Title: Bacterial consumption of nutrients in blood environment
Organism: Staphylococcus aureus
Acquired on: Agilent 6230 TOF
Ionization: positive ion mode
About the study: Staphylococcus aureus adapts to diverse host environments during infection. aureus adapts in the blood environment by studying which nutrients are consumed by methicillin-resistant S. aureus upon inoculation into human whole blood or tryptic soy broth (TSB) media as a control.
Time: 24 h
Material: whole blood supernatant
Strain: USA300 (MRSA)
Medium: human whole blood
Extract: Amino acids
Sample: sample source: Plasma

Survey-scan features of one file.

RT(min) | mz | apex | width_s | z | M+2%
7.85 | 173.080 | 2.9e4 | 27 | - | -
7.85 | 176.015 | 2.6e4 | 22 | - | -
7.85 | 462.867 | 2.1e4 | 124 | - | -
7.86 | 415.050 | 3.1e4 | 263 | - | -
7.86 | 162.114 | 2.8e4 | 27 | - | -
7.86 | 230.156 | 7.1e3 | 53 | - | -
7.88 | 147.076 | 9.1e3 | 25 | - | -
7.88 | 295.213 | 8.1e3 | 9 | - | -
7.88 | 142.119 | 7.6e3 | 110 | - | -
7.88 | 834.747 | 7.1e3 | 91 | - | -
7.88 | 293.174 | 6.8e3 | 35 | - | -
7.90 | 473.110 | 2.1e4 | 261 | - | -
7.90 | 358.987 | 9.3e3 | 202 | - | -
7.90 | 191.056 | 9.1e3 | 27 | - | -
7.90 | 682.801 | 8.9e3 | 105 | - | -
7.91 | 614.815 | 1.1e4 | 110 | - | -
7.93 | 394.880 | 2.3e4 | 125 | - | -
7.93 | 517.253 | 1.1e4 | 148 | - | -
7.93 | 305.163 | 6.7e3 | 12 | - | -
7.95 | 215.972 | 1.5e4 | 27 | - | -
7.96 | 108.952 | 1.5e4 | 149 | - | -
7.96 | 541.255 | 6.9e3 | 56 | - | -
7.98 | 556.281 | 6.5e3 | 189 | - | -
8.00 | 114.034 | 1.6e4 | 41 | - | -
8.00 | 182.145 | 8.9e3 | 21 | - | -
8.00 | 766.761 | 8.3e3 | 86 | - | -
8.00 | 241.027 | 7.1e3 | 21 | - | -
8.00 | 158.045 | 7.0e3 | 21 | - | -
8.00 | 78.095 | 6.5e3 | 18 | - | -
8.03 | 98.057 | 1.2e4 | 45 | - | -
8.03 | 265.175 | 7.7e3 | 13 | - | -
8.05 | 202.189 | 1.6e4 | 21 | - | -
8.05 | 181.111 | 1.4e4 | 18 | - | -
8.05 | 108.954 | 1.4e4 | 18 | - | -
8.05 | 362.937 | 7.1e3 | 26 | - | -
8.05 | 489.326 | 6.9e3 | 21 | - | -
8.06 | 294.211 | 3.4e4 | 217 | - | -
8.06 | 60.080 | 3.1e4 | 9 | - | -
8.10 | 294.216 | 2.1e4 | 12 | - | -
8.10 | 82.995 | 9.5e3 | 12 | - | -
8.10 | 204.129 | 7.2e3 | 31 | - | -
8.10 | 232.988 | 6.8e3 | 18 | - | -
8.10 | 177.141 | 6.3e3 | 17 | - | -
8.13 | 215.969 | 1.5e4 | 133 | - | -
8.13 | 260.903 | 7.2e3 | 93 | - | -
8.15 | 119.112 | 2.5e4 | 12 | - | -
8.15 | 77.084 | 1.7e4 | 12 | - | -
8.15 | 179.100 | 1.7e4 | 12 | - | -
8.15 | 217.113 | 1.1e4 | 12 | - | -
8.15 | 149.982 | 9.9e3 | 27 | - | -
8.15 | 116.113 | 8.2e3 | 18 | - | -
8.15 | 142.122 | 7.5e3 | 27 | - | -
8.15 | 260.907 | 7.3e3 | 12 | - | -
8.15 | 192.918 | 7.0e3 | 18 | - | -
8.18 | 271.186 | 2.3e4 | 64 | - | -
8.20 | 478.842 | 1.5e4 | 92 | - | -
8.20 | 262.189 | 1.3e4 | 12 | - | -
8.20 | 144.988 | 9.9e3 | 21 | - | -
8.21 | 182.141 | 1.1e4 | 48 | - | -
8.21 | 265.172 | 7.8e3 | 17 | - | -
8.25 | 698.775 | 6.6e3 | 85 | - | -
8.30 | 147.082 | 1.1e4 | 10 | - | -
8.30 | 149.980 | 1.0e4 | 181 | - | -
8.30 | 277.112 | 8.9e3 | 44 | - | -
8.31 | 504.338 | 6.3e3 | 25 | - | -
8.33 | 160.136 | 1.2e4 | 91 | - | -
8.33 | 782.735 | 6.4e3 | 67 | - | -
8.35 | 329.234 | 1.1e4 | 32 | - | -
8.35 | 440.219 | 6.8e3 | 171 | - | -
8.36 | 233.087 | 1.1e4 | 36 | - | -
8.36 | 273.173 | 6.6e3 | 13 | - | -
8.36 | 266.164 | 6.2e3 | 15 | - | -
8.38 | 447.147 | 1.9e4 | 192 | - | -
8.40 | 422.310 | 1.5e4 | 160 | - | -
8.40 | 497.262 | 1.1e4 | 196 | 1 | -
8.40 | 630.789 | 8.3e3 | 83 | - | -
8.40 | 329.288 | 6.3e3 | 39 | - | -
8.41 | 701.412 | 8.6e3 | 96 | - | -
8.43 | 278.217 | 1.3e4 | 98 | 1 | -
8.43 | 555.375 | 1.3e4 | 96 | - | -
8.45 | 490.227 | 7.8e3 | 64 | - | -
8.45 | 147.105 | 7.3e3 | 25 | - | -
8.46 | 140.038 | 2.9e4 | 12 | - | -
8.46 | 158.972 | 2.7e4 | 21 | - | -
8.46 | 401.133 | 1.1e4 | 9 | - | -
8.46 | 191.059 | 9.5e3 | 12 | - | -
8.46 | 182.146 | 9.1e3 | 12 | - | -
8.48 | 424.293 | 8.9e3 | 137 | - | -
8.50 | 537.392 | 7.0e3 | 70 | - | -
8.50 | 309.129 | 6.2e3 | 33 | - | -
8.51 | 575.496 | 2.5e4 | 189 | 1 | 19
8.51 | 554.378 | 2.5e4 | 101 | - | -
8.51 | 186.230 | 2.2e4 | 12 | - | -
8.51 | 108.048 | 1.2e4 | 21 | - | -
8.51 | 328.295 | 1.2e4 | 21 | - | -
8.51 | 157.056 | 1.1e4 | 12 | - | -
8.51 | 147.078 | 1.1e4 | 22 | - | -
8.51 | 823.220 | 1.0e4 | 257 | - | -
8.51 | 265.169 | 7.6e3 | 10 | - | -
8.51 | 537.398 | 6.5e3 | 55 | - | -
